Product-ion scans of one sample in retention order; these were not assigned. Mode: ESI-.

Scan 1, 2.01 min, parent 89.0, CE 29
m_z = [88.8,74.8];
RelativeIntensity = [100,1];

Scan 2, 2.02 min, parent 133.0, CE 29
m_z = [132.9,114.9];
RelativeIntensity = [100,2];

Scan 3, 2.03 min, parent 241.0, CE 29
m_z = [224.1,223.0,198.1,197.0,180.0,179.0];
RelativeIntensity = [3,19,9,100,2,17];

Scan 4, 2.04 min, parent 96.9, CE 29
m_z = [96.7,78.9,52.7];
RelativeIntensity = [100,1,2];

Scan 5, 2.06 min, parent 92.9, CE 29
m_z = [92.8,72.9];
RelativeIntensity = [100,1];

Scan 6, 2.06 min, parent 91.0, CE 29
m_z = [90.8,61.0];
RelativeIntensity = [100,1];

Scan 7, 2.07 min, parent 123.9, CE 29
m_z = [123.9,104.9,104.0,79.6,61.7];
RelativeIntensity = [25,11,2,82,100];

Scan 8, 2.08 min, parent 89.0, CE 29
m_z = [88.8,74.9];
RelativeIntensity = [100,1];

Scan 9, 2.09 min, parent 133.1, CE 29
m_z = [132.9,114.8];
RelativeIntensity = [100,3];

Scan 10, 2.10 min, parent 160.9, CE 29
m_z = [160.9,142.8,133.0,131.0,116.8,112.8,100.8,96.8,88.8,58.7];
RelativeIntensity = [19,9,10,20,100,8,9,8,7,7];

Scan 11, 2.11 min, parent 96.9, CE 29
m_z = [96.7,52.7];
RelativeIntensity = [100,3];

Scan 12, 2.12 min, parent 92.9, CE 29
m_z = [92.8,72.9];
RelativeIntensity = [100,1];

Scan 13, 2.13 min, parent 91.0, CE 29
m_z = [90.7,89.8];
RelativeIntensity = [100,18];

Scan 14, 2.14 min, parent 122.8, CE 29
m_z = [122.9,103.8,77.8,58.7];
RelativeIntensity = [100,8,8,3];

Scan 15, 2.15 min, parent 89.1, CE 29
m_z = [88.7,86.0,77.0,75.9,58.9];
RelativeIntensity = [100,1,1,1,1];

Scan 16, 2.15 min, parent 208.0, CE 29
m_z = [190.0,189.0,164.0,146.0,145.0,120.9,119.9,118.9];
RelativeIntensity = [7,3,100,7,3,9,20,4];

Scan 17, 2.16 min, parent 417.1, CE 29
m_z = [208.0];
RelativeIntensity = [100];

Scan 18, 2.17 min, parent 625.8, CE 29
m_z = [607.8,532.4,417.3,416.2,415.2,414.2,397.4,385.3,207.8,181.2];
RelativeIntensity = [4,2,5,37,100,29,3,4,5,2];

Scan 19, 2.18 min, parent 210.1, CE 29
m_z = [191.9,191.0,166.0,165.1,164.1,147.0,146.0,122.0,120.9,119.9];
RelativeIntensity = [3,8,6,100,22,8,7,8,21,12];

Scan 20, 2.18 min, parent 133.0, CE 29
m_z = [132.8,114.8,113.9,100.9,87.9];
RelativeIntensity = [100,4,1,1,1];

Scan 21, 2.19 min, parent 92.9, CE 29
m_z = [92.7,61.0];
RelativeIntensity = [100,1];

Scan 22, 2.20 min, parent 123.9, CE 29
m_z = [123.8,104.8,103.8,91.7,79.8,78.8,61.8];
RelativeIntensity = [18,9,2,3,60,7,100];

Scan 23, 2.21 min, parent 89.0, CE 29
m_z = [88.8,88.1];
RelativeIntensity = [100,14];

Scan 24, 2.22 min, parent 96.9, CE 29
m_z = [96.7,52.6];
RelativeIntensity = [100,4];

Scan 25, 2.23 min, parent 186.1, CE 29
m_z = [168.1,167.1,165.9,148.0,146.9,140.9,125.0,123.9,123.0,92.0];
RelativeIntensity = [51,100,27,35,32,51,79,33,22,19];

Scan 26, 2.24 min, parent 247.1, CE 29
m_z = [173.9,173.0,154.8,111.9,110.9];
RelativeIntensity = [8,100,4,3,39];

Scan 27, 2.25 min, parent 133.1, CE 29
m_z = [132.8,114.8];
RelativeIntensity = [100,4];

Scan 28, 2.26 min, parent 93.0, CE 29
m_z = [92.8,73.9,73.0,60.8,59.0];
RelativeIntensity = [100,1,1,2,1];

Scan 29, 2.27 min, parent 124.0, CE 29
m_z = [123.7,105.9,104.9,103.8,92.8,91.9,79.6,61.7];
RelativeIntensity = [21,3,16,4,3,5,70,100];

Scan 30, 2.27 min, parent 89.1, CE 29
m_z = [88.8,75.9,74.9];
RelativeIntensity = [100,1,1];

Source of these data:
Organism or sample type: Nicotiana tabacum
Run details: strain: White Burley; method: LC-MS negative ion mode, Thermo LTQ; material: leaf
Dataset: M-CMV infected Nicotiana tabacum
